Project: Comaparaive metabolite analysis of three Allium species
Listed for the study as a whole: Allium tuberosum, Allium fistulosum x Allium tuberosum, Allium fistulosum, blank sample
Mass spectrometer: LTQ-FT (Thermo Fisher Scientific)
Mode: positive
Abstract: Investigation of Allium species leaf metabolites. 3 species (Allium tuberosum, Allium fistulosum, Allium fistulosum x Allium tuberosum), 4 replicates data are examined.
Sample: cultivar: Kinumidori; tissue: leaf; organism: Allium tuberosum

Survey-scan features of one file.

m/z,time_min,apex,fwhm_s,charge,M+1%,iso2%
426.233,23.17,5.5e4,15,-,-,-
611.234,23.17,4.8e4,9,-,-,-
810.872,23.17,2.4e4,16,2,51,-
436.218,23.20,7.8e4,9,-,-,-
551.307,23.20,4.2e4,7,-,-,-
474.106,23.20,3.6e4,7,-,-,-
379.160,23.24,5.5e4,11,-,-,-
1131.454,23.27,6.4e4,15,1,70,-
137.009,23.27,3.0e4,18,-,-,-
376.046,23.27,1.9e4,56,-,-,-
969.399,23.30,7.5e4,9,1,37,-
378.027,23.30,1.7e4,51,-,-,-
810.955,23.30,1.6e4,19,-,-,-
661.253,23.33,9.6e4,7,-,-,-
224.186,23.33,1.7e4,38,-,-,-
810.090,23.36,1.0e5,13,-,-,-
809.840,23.36,8.7e4,9,2,117,-
337.041,23.36,7.3e4,9,-,-,-
1079.473,23.36,5.1e4,9,3,240,-
479.249,23.36,4.3e4,9,-,-,-
315.093,23.36,4.0e4,43,-,-,-
810.069,23.36,3.8e4,11,3,193,-
432.095,23.36,3.7e4,11,-,-,-
269.812,23.36,2.9e4,16,-,-,-
809.876,23.36,2.5e4,9,2,131,-
1079.772,23.36,1.9e4,9,-,-,-
241.074,23.39,6.5e4,39,-,-,-
354.068,23.39,5.9e4,11,-,-,-
625.344,23.42,4.2e4,12,-,-,-
466.080,23.42,3.2e4,7,-,-,-
537.150,23.42,3.1e4,34,-,-,-
419.192,23.45,8.9e4,9,-,-,-
395.192,23.45,7.7e4,12,-,-,-
496.218,23.45,6.9e4,14,-,-,-
810.031,23.45,1.8e4,11,-,-,-
521.260,23.47,4.5e4,17,-,-,-
812.421,23.47,1.7e4,27,-,-,-
224.012,23.50,7.5e4,7,-,-,-
382.029,23.50,2.2e4,34,-,-,-
610.275,23.53,3.4e4,23,-,-,-
